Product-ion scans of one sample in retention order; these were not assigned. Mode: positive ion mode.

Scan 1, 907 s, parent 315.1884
(297.177 17) | (269.185 19) | (243.138 29) | (225.124 18) | (215.144 19) | (201.093 28) | (197.132 26) | (175.108 25) | (163.074 18) | (161.131 28)
(161.098 24) | (159.116 25) | (151.079 17) | (147.117 23) | (145.099 28) | (137.061 100) | (135.081 94) | (133.102 18) | (123.042 25) | (121.101 23)
(119.084 41) | (109.102 20) | (109.066 17) | (107.086 46) | (105.070 39) | (95.086 28) | (93.069 21) | (81.071 40)

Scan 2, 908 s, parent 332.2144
(315.191 14) | (297.182 22) | (269.190 20) | (215.145 11) | (199.147 11) | (187.147 14) | (175.112 11) | (173.094 10) | (165.089 10) | (163.077 18)
(161.133 40) | (161.096 11) | (159.113 17) | (147.114 12) | (145.102 20) | (137.060 100) | (135.114 14) | (135.080 60) | (123.046 11) | (121.099 13)
(119.085 26) | (113.023 11) | (109.099 12) | (109.065 15) | (107.084 22) | (105.071 24) | (95.090 17) | (81.070 30)

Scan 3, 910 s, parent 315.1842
(297.182 24) | (244.140 19) | (243.138 100) | (225.127 19) | (215.141 25) | (201.092 32) | (199.109 14) | (197.135 18) | (189.090 16) | (187.075 22)
(175.074 15) | (173.063 14) | (161.132 19) | (159.118 22) | (157.101 21) | (151.076 17) | (147.118 21) | (146.106 14) | (145.100 31) | (137.058 37)
(135.080 34) | (121.100 15) | (119.085 27) | (107.085 31) | (105.070 28) | (95.085 27) | (93.069 19) | (81.071 23)

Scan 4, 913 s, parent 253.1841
(212.153 5) | (211.149 42) | (183.116 5) | (170.102 18) | (169.101 100)

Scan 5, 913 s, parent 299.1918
(263.176 11) | (255.208 15) | (253.200 13) | (225.158 33) | (224.150 21) | (223.149 93) | (212.153 13) | (211.148 47) | (197.132 14) | (187.148 18)
(183.116 26) | (171.116 13) | (169.100 66) | (161.134 12) | (160.121 12) | (159.117 100) | (157.100 18) | (147.114 12) | (146.102 12) | (145.100 85)
(131.085 16) | (121.100 16) | (119.086 22) | (107.087 13) | (105.069 31) | (95.086 22) | (93.069 14) | (81.070 12)

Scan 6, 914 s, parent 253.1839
(212.148 8) | (211.149 37) | (170.105 14) | (169.102 100)

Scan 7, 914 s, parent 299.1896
(281.187 10) | (253.198 12) | (225.163 33) | (224.154 13) | (223.146 95) | (221.133 10) | (212.149 10) | (211.147 44) | (199.147 11) | (197.130 17)
(187.145 12) | (185.132 8) | (183.116 11) | (171.115 10) | (170.106 10) | (169.102 63) | (160.120 19) | (159.117 100) | (157.100 17) | (146.103 10)
(145.102 83) | (143.083 11) | (131.085 13) | (121.100 9) | (119.086 18) | (105.068 21) | (95.086 13) | (93.069 10)

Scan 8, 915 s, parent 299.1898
(281.193 14) | (263.179 16) | (253.192 11) | (225.162 27) | (224.154 22) | (223.149 82) | (221.132 11) | (211.148 72) | (199.145 12) | (197.129 21)
(187.148 11) | (183.116 22) | (171.116 11) | (170.104 15) | (169.101 69) | (160.121 16) | (159.117 100) | (157.101 30) | (145.101 78) | (143.084 10)
(131.085 15) | (121.102 10) | (119.087 18) | (109.100 10) | (107.086 10) | (105.070 21) | (95.086 18) | (81.069 10)

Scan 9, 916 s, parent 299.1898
(281.186 9) | (263.183 11) | (253.195 13) | (225.163 18) | (225.133 17) | (224.149 13) | (223.148 80) | (211.148 59) | (199.149 12) | (197.131 15)
(187.148 14) | (185.132 9) | (183.117 18) | (170.106 14) | (169.100 62) | (160.120 11) | (159.117 100) | (157.097 23) | (146.105 11) | (145.101 84)
(143.085 10) | (131.085 23) | (121.100 10) | (119.086 17) | (107.085 13) | (105.070 13) | (95.087 14) | (93.071 11)

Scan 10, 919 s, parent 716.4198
(683.414 12) | (682.478 11) | (682.377 14) | (681.396 7) | (663.452 8) | (663.382 10) | (645.367 7) | (627.354 7) | (385.189 7) | (351.217 12)
(349.194 8) | (335.228 6) | (334.206 11) | (333.206 53) | (332.193 38) | (331.189 100) | (317.199 8) | (316.202 19) | (315.197 48) | (314.192 7)
(313.179 17) | (298.191 7) | (297.240 7) | (297.185 29) | (267.188 9) | (217.176 7) | (201.159 6) | (137.062 23)

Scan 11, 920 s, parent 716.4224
(681.388 11) | (664.409 4) | (663.377 4) | (351.208 5) | (349.200 4) | (334.214 11) | (333.204 59) | (332.197 22) | (331.191 100) | (329.171 5)
(317.199 5) | (316.199 10) | (315.189 35) | (313.180 15) | (297.185 13) | (281.184 5) | (205.163 4) | (137.059 15)

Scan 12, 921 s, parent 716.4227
(681.392 7) | (664.382 4) | (351.237 4) | (349.197 5) | (334.211 6) | (333.204 41) | (332.193 21) | (331.191 100) | (316.203 11) | (315.198 38)
(313.180 8) | (298.193 5) | (297.183 11) | (205.160 5) | (137.061 12)

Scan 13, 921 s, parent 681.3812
(647.381 7) | (629.370 5) | (333.204 22) | (332.193 27) | (331.190 100) | (317.206 6) | (316.195 10) | (315.198 24) | (313.178 17) | (298.196 7)
(297.188 19) | (295.172 5) | (285.179 5) | (279.173 5) | (255.173 4) | (205.158 8) | (177.127 6) | (138.063 4) | (137.059 29)

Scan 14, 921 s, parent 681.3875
(647.390 10) | (583.369 5) | (334.215 8) | (333.208 27) | (332.193 18) | (331.191 100) | (317.212 4) | (316.193 11) | (315.194 52) | (314.178 4)
(313.180 23) | (299.203 4) | (298.204 6) | (297.187 29) | (295.165 4) | (273.174 5) | (255.167 7) | (253.156 6) | (227.140 7) | (219.165 5)
(205.155 11) | (191.150 4) | (175.117 5) | (137.059 35)

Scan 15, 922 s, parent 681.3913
(647.384 6) | (629.383 5) | (333.204 16) | (332.196 24) | (331.189 100) | (316.207 8) | (315.197 24) | (313.175 15) | (298.186 7) | (297.182 20)
(205.162 5) | (191.143 5) | (137.059 35)

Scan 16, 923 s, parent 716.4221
(681.398 6) | (663.379 5) | (349.199 7) | (334.207 8) | (333.205 42) | (332.193 21) | (331.190 100) | (316.197 11) | (315.193 36) | (313.177 9)
(297.184 11) | (273.182 4) | (137.059 18)

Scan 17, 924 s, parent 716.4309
(716.435 9) | (681.399 7) | (663.379 7) | (351.217 4) | (334.211 11) | (333.203 44) | (332.194 16) | (331.189 100) | (316.192 10) | (315.197 28)
(314.183 6) | (313.175 12) | (297.186 15) | (269.191 4) | (219.129 5) | (137.061 13)

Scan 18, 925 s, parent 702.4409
(700.391 8) | (650.413 14) | (650.328 9) | (649.421 17) | (632.458 9) | (631.399 12) | (488.136 9) | (336.226 14) | (335.220 25) | (334.217 8)
(333.204 61) | (331.190 8) | (318.215 15) | (317.213 39) | (316.199 21) | (315.196 100) | (300.211 7) | (299.198 60) | (297.187 10) | (281.187 10)
(271.208 8) | (253.197 10) | (243.134 8) | (217.155 13) | (205.162 11) | (201.120 8) | (189.125 8) | (175.109 9)

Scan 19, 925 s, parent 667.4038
(649.401 8) | (631.404 10) | (630.373 8) | (629.361 10) | (602.373 8) | (583.364 7) | (335.220 17) | (333.204 22) | (318.203 7) | (317.205 38)
(316.195 35) | (315.194 100) | (300.202 12) | (299.202 57) | (298.180 8) | (297.187 8) | (281.190 24) | (271.211 11) | (253.196 12) | (247.174 10)
(243.132 17) | (217.159 21) | (215.147 8) | (211.151 7) | (205.151 12) | (203.158 10) | (189.160 13) | (137.057 11)

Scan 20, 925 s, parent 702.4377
(651.408 5) | (650.438 14) | (649.406 18) | (633.424 5) | (631.478 7) | (583.223 4) | (336.222 6) | (335.219 9) | (334.209 22) | (333.205 52)
(331.187 9) | (318.209 13) | (317.211 53) | (316.201 18) | (315.195 100) | (300.200 14) | (299.204 53) | (297.182 11) | (282.176 11) | (281.192 10)
(273.210 5) | (271.207 8) | (244.137 4) | (243.137 7) | (241.160 5) | (225.125 6) | (223.163 5) | (221.152 5)

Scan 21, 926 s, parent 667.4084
(631.390 8) | (335.222 14) | (334.212 8) | (333.204 28) | (318.204 14) | (317.213 38) | (316.200 32) | (315.195 100) | (300.207 17) | (299.199 74)
(297.192 12) | (282.189 12) | (281.183 25) | (279.165 10) | (271.203 15) | (263.189 11) | (253.189 10) | (251.171 7) | (243.138 18) | (221.155 8)
(217.160 19) | (203.182 8) | (203.143 10) | (175.111 8) | (161.127 10) | (159.114 10) | (145.101 8) | (119.084 8)

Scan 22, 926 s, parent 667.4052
(631.383 10) | (630.373 10) | (611.376 7) | (335.230 6) | (333.208 41) | (318.212 10) | (317.209 39) | (316.197 23) | (315.197 100) | (300.200 13)
(299.200 62) | (298.197 6) | (297.185 12) | (282.194 8) | (281.188 25) | (271.207 16) | (263.179 9) | (260.164 7) | (253.206 12) | (243.135 18)
(217.154 11) | (211.148 8) | (203.142 7) | (189.169 9) | (161.134 8) | (157.099 7) | (145.101 10) | (137.058 7)

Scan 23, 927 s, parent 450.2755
(317.212 8) | (300.206 18) | (299.199 28) | (282.189 8) | (281.192 32) | (271.197 9) | (264.180 8) | (263.180 18) | (253.262 8) | (253.193 24)
(243.131 8) | (239.145 11) | (226.139 9) | (225.123 26) | (223.152 13) | (211.143 22) | (197.138 11) | (190.161 13) | (189.162 100) | (163.142 11)
(159.122 10) | (157.118 13) | (155.066 19) | (137.060 25) | (135.120 8) | (119.090 7) | (109.099 9) | (109.060 8)

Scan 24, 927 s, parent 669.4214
(336.215 6) | (335.223 7) | (333.206 17) | (318.214 14) | (317.218 41) | (316.205 19) | (315.194 40) | (300.203 33) | (299.199 100) | (298.182 6)
(297.169 15) | (282.186 15) | (281.192 32) | (272.198 7) | (271.208 19) | (263.187 8) | (254.191 7) | (253.199 9) | (243.136 16) | (218.178 6)
(217.159 6) | (211.148 9) | (189.171 6) | (177.081 6) | (159.119 9) | (147.115 6) | (145.098 6) | (107.082 6)

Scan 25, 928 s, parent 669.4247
(633.395 11) | (367.982 7) | (335.224 13) | (333.206 12) | (318.209 17) | (317.208 29) | (316.199 16) | (315.195 63) | (301.206 9) | (300.209 23)
(299.199 100) | (298.191 9) | (297.191 12) | (282.195 10) | (281.188 41) | (279.171 9) | (271.206 22) | (264.179 11) | (263.179 15) | (253.193 26)
(243.153 10) | (217.154 9) | (211.142 17) | (203.136 8) | (189.161 20) | (187.152 11) | (161.135 8) | (145.103 8)

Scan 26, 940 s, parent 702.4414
(651.418 6) | (650.529 8) | (649.408 16) | (649.343 5) | (632.395 6) | (621.416 6) | (335.222 12) | (334.209 11) | (333.203 26) | (331.190 7)
(318.216 8) | (317.205 35) | (316.199 26) | (315.193 100) | (300.190 10) | (299.200 30) | (297.181 8) | (289.213 9) | (281.203 6) | (271.206 9)
(269.183 7) | (243.130 8) | (217.154 6) | (189.172 6) | (177.132 7) | (161.146 6) | (159.114 6) | (135.078 6)

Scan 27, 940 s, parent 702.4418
(667.413 7) | (650.392 9) | (649.409 17) | (631.389 12) | (621.404 10) | (350.193 8) | (335.219 16) | (334.215 10) | (333.210 31) | (331.192 11)
(318.271 10) | (318.216 9) | (317.272 8) | (317.209 22) | (316.263 8) | (316.202 28) | (315.194 100) | (300.200 15) | (299.202 29) | (297.182 15)
(281.174 7) | (271.208 11) | (253.193 8) | (217.160 7) | (199.158 8) | (175.111 9) | (145.099 9) | (95.060 7)

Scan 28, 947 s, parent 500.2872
(317.217 19) | (314.177 12) | (313.187 11) | (300.202 21) | (299.283 10) | (299.199 51) | (296.171 14) | (295.168 15) | (281.188 54) | (272.203 11)
(267.176 20) | (263.178 30) | (253.240 10) | (253.196 32) | (239.145 11) | (225.159 16) | (225.129 14) | (223.149 10) | (211.147 41) | (209.126 12)
(203.139 12) | (190.169 11) | (189.165 100) | (185.138 12) | (163.144 14) | (159.120 14) | (157.105 15) | (137.058 48)

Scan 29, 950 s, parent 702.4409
(667.402 9) | (666.511 11) | (666.410 17) | (665.413 13) | (649.476 13) | (649.405 10) | (631.397 9) | (613.443 9) | (529.312 8) | (399.199 8)
(335.221 19) | (334.209 23) | (333.204 66) | (331.181 17) | (317.210 54) | (316.199 27) | (315.194 100) | (299.198 62) | (298.181 13) | (297.188 32)
(281.186 19) | (253.194 9) | (213.166 11) | (205.159 10) | (203.178 8) | (189.160 27) | (177.124 9) | (137.058 20)

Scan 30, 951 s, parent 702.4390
(667.429 10) | (666.416 12) | (665.391 9) | (649.403 11) | (351.215 9) | (335.207 10) | (334.266 13) | (334.206 20) | (333.271 11) | (333.203 87)
(318.218 12) | (317.208 37) | (316.199 30) | (315.196 100) | (300.204 19) | (299.196 75) | (298.177 10) | (297.185 44) | (282.188 10) | (281.194 26)
(271.203 10) | (253.196 10) | (205.163 12) | (203.149 12) | (189.156 12) | (177.125 10) | (159.119 9) | (137.060 22)

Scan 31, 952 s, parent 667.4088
(649.427 12) | (629.367 11) | (335.218 12) | (334.198 11) | (333.200 52) | (318.201 12) | (317.202 29) | (316.198 42) | (315.195 100) | (300.204 7)
(299.198 65) | (298.185 11) | (297.179 29) | (287.195 8) | (282.190 9) | (281.191 30) | (279.182 9) | (271.199 8) | (269.191 7) | (253.193 21)
(243.136 14) | (240.168 7) | (211.149 10) | (203.155 8) | (189.158 12) | (187.147 10) | (137.058 33) | (121.103 8)

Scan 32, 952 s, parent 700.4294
(667.409 5) | (666.401 10) | (665.401 23) | (650.409 6) | (649.400 12) | (648.440 5) | (647.367 8) | (335.228 8) | (334.209 11) | (333.204 65)
(331.227 6) | (331.183 4) | (317.210 17) | (316.200 17) | (315.193 100) | (300.204 5) | (299.198 26) | (298.177 6) | (297.181 24) | (281.190 6)
(269.185 6) | (243.130 5) | (227.145 4) | (189.164 8) | (189.128 5) | (175.108 6) | (159.119 6) | (137.062 10)

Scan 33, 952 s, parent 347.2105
(297.179 16) | (279.175 12) | (269.187 20) | (247.169 15) | (227.146 13) | (213.157 13) | (213.131 15) | (205.162 21) | (203.133 10) | (187.147 27)
(185.129 10) | (185.095 10) | (176.117 10) | (175.112 30) | (173.095 10) | (161.126 10) | (161.092 15) | (145.102 15) | (135.081 17) | (133.099 20)
(127.038 100) | (121.100 19) | (119.084 14) | (107.085 10) | (105.069 12) | (99.041 24) | (95.086 14) | (69.033 16)

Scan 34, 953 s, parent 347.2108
(297.181 24) | (280.177 15) | (269.192 27) | (267.172 22) | (227.146 17) | (215.139 16) | (209.125 15) | (205.159 34) | (193.081 18) | (187.148 59)
(175.111 29) | (161.094 23) | (159.083 15) | (157.103 16) | (147.114 17) | (145.103 17) | (133.100 31) | (127.040 100) | (123.081 15) | (119.087 19)
(109.102 14) | (109.065 16) | (107.088 20) | (105.070 20) | (99.043 52) | (95.086 19) | (81.070 14) | (69.033 26)

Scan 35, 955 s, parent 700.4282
(683.434 4) | (665.392 11) | (649.401 8) | (648.396 7) | (647.399 18) | (629.368 6) | (349.199 7) | (335.223 9) | (334.211 14) | (333.206 62)
(331.196 7) | (317.208 15) | (316.200 27) | (315.194 100) | (313.172 5) | (299.197 25) | (298.193 10) | (297.186 29) | (281.192 5) | (273.179 8)
(269.214 6) | (205.182 7) | (203.176 6) | (201.108 5) | (137.060 11)

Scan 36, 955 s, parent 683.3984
(648.430 7) | (647.403 8) | (631.404 7) | (630.373 5) | (629.378 14) | (335.216 9) | (334.203 8) | (333.201 38) | (331.183 8) | (318.189 6)
(317.207 29) | (316.196 26) | (315.192 100) | (314.191 5) | (300.202 6) | (299.199 18) | (298.194 6) | (297.181 56) | (287.197 9) | (279.214 8)
(269.189 9) | (205.158 10) | (187.143 6) | (176.122 6) | (161.126 6) | (151.073 6) | (137.059 33) | (81.078 6)

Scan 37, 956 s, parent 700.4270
(666.393 8) | (665.400 9) | (649.396 7) | (648.401 8) | (647.393 17) | (351.220 5) | (347.181 5) | (335.226 5) | (334.208 12) | (333.203 58)
(332.216 5) | (331.191 9) | (317.210 15) | (316.196 23) | (315.291 5) | (315.196 100) | (299.201 13) | (298.221 4) | (298.181 10) | (297.186 25)
(288.195 4) | (273.187 4) | (269.192 8) | (205.157 7) | (137.060 16)

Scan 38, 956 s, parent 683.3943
(665.403 7) | (649.325 6) | (648.419 7) | (647.377 12) | (631.419 8) | (629.398 8) | (611.426 7) | (333.204 49) | (331.191 7) | (319.244 7)
(317.207 18) | (316.197 23) | (315.193 100) | (313.177 10) | (300.212 7) | (299.199 16) | (298.190 11) | (297.184 57) | (287.210 7) | (269.190 11)
(213.123 6) | (205.158 13) | (201.092 9) | (191.101 6) | (187.147 7) | (175.125 6) | (161.135 8) | (137.056 18)

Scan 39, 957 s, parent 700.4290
(665.419 11) | (649.403 12) | (648.385 9) | (647.393 15) | (629.350 4) | (335.225 5) | (334.211 12) | (333.206 56) | (331.195 8) | (317.206 9)
(316.194 19) | (315.195 100) | (299.200 11) | (298.192 8) | (297.181 35) | (287.200 7) | (269.186 6) | (253.244 4) | (205.159 7) | (201.084 4)
(188.148 4) | (183.099 5) | (159.115 5) | (137.060 11)

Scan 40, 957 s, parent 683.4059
(647.402 9) | (631.412 8) | (629.381 11) | (335.223 8) | (334.197 9) | (333.209 24) | (329.174 7) | (317.287 7) | (317.198 8) | (316.196 35)
(315.192 100) | (314.190 6) | (313.183 9) | (299.200 16) | (298.178 14) | (297.182 42) | (289.208 7) | (287.198 13) | (279.174 7) | (273.180 7)
(269.226 7) | (269.186 19) | (217.149 8) | (205.155 18) | (189.160 9) | (161.132 13) | (137.058 24) | (121.105 9)

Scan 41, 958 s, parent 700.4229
(666.399 7) | (665.391 11) | (650.435 5) | (649.396 6) | (648.402 6) | (647.390 11) | (335.221 7) | (334.204 15) | (333.206 60) | (332.226 5)
(331.194 14) | (318.200 7) | (317.216 7) | (316.199 19) | (315.194 100) | (299.199 16) | (298.190 7) | (297.183 25) | (279.185 4) | (273.234 4)
(269.198 5) | (239.141 5) | (205.158 5) | (203.173 4) | (175.106 4) | (149.097 4) | (137.056 14) | (113.035 4)

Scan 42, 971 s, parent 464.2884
(300.201 10) | (299.198 43) | (297.183 36) | (281.188 42) | (279.176 26) | (271.219 10) | (269.187 10) | (263.178 34) | (253.196 24) | (251.179 20)
(225.162 11) | (225.126 18) | (223.145 14) | (211.149 35) | (201.159 11) | (190.167 14) | (189.163 100) | (187.146 32) | (163.145 9) | (159.116 54)
(157.102 24) | (155.069 16) | (145.101 9) | (137.060 32) | (121.099 11) | (119.087 12) | (95.084 10) | (81.069 12)

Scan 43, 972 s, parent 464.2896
(299.199 47) | (297.183 14) | (282.196 9) | (281.190 41) | (279.168 19) | (271.204 13) | (263.176 27) | (254.199 8) | (253.193 32) | (251.180 14)
(225.129 17) | (223.141 12) | (211.147 24) | (190.166 13) | (189.164 100) | (187.150 22) | (185.130 7) | (161.132 7) | (159.118 27) | (157.104 12)
(155.072 14) | (145.102 8) | (137.061 26) | (121.102 6) | (119.086 13) | (105.072 6) | (95.084 6) | (81.070 9)

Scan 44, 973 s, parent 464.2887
(317.208 6) | (300.203 10) | (299.199 47) | (297.183 10) | (282.192 14) | (281.187 53) | (279.170 13) | (271.202 12) | (264.183 8) | (263.180 43)
(261.164 8) | (253.196 31) | (225.127 16) | (223.147 9) | (211.147 30) | (190.168 13) | (189.164 100) | (187.148 16) | (163.145 6) | (159.117 34)
(157.100 16) | (155.072 16) | (145.103 8) | (137.059 35) | (119.086 10) | (105.070 6) | (95.086 9) | (81.069 8)

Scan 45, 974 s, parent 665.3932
(648.388 5) | (333.213 15) | (317.213 9) | (316.200 24) | (315.195 100) | (299.199 12) | (298.189 9) | (297.184 44) | (281.188 5) | (279.188 4)
(273.181 7) | (269.249 4) | (269.197 9) | (253.190 4) | (243.135 5) | (225.143 5) | (219.091 4) | (205.164 11) | (201.092 6) | (191.149 4)
(178.126 5) | (177.128 6) | (159.121 4) | (138.061 5) | (137.059 28)

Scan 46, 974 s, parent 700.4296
(666.408 8) | (665.404 19) | (334.208 11) | (333.205 55) | (317.205 4) | (316.200 25) | (315.194 100) | (299.197 4) | (298.188 4) | (297.234 5)
(297.184 26) | (269.188 5) | (205.157 10) | (137.059 15)

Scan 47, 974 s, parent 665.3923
(665.393 6) | (333.206 10) | (317.217 4) | (316.197 25) | (315.192 100) | (300.211 4) | (299.200 10) | (298.187 8) | (297.184 36) | (281.181 6)
(279.168 9) | (269.187 15) | (253.190 8) | (219.101 7) | (217.159 6) | (205.160 12) | (201.094 9) | (161.134 6) | (157.100 4) | (137.059 23)

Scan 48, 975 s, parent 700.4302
(666.477 4) | (666.407 7) | (665.399 15) | (334.204 13) | (333.204 46) | (317.203 4) | (316.197 19) | (315.194 100) | (299.199 7) | (298.184 6)
(297.185 22) | (205.158 5) | (137.058 17)

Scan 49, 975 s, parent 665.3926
(647.390 6) | (629.398 7) | (334.201 6) | (333.204 18) | (317.201 8) | (316.194 26) | (315.196 100) | (300.210 5) | (299.198 26) | (298.186 8)
(297.184 57) | (281.191 12) | (279.174 6) | (271.197 8) | (269.190 15) | (263.169 5) | (253.195 4) | (243.139 5) | (227.142 4) | (225.124 6)
(219.102 5) | (205.158 24) | (201.092 10) | (189.161 7) | (177.132 5) | (161.134 6) | (145.096 6) | (137.058 39)

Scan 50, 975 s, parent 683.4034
(665.395 5) | (629.385 4) | (334.207 6) | (333.206 14) | (317.206 9) | (316.198 27) | (315.194 100) | (313.197 5) | (299.202 12) | (298.188 7)
(297.186 33) | (205.160 11) | (201.092 7) | (177.128 5) | (161.131 4) | (137.060 19) | (133.099 4)

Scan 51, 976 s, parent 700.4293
(666.401 6) | (665.407 12) | (334.204 9) | (333.207 34) | (317.208 7) | (316.197 21) | (315.194 100) | (299.203 7) | (298.190 5) | (297.183 18)
(205.157 7) | (137.061 13)

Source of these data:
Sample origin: Eremophila clarkei
Acquired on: micrOTOF-Q II
Sample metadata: setting: eremean; material: leaf extract; phylogenetic clade: h12
Dataset: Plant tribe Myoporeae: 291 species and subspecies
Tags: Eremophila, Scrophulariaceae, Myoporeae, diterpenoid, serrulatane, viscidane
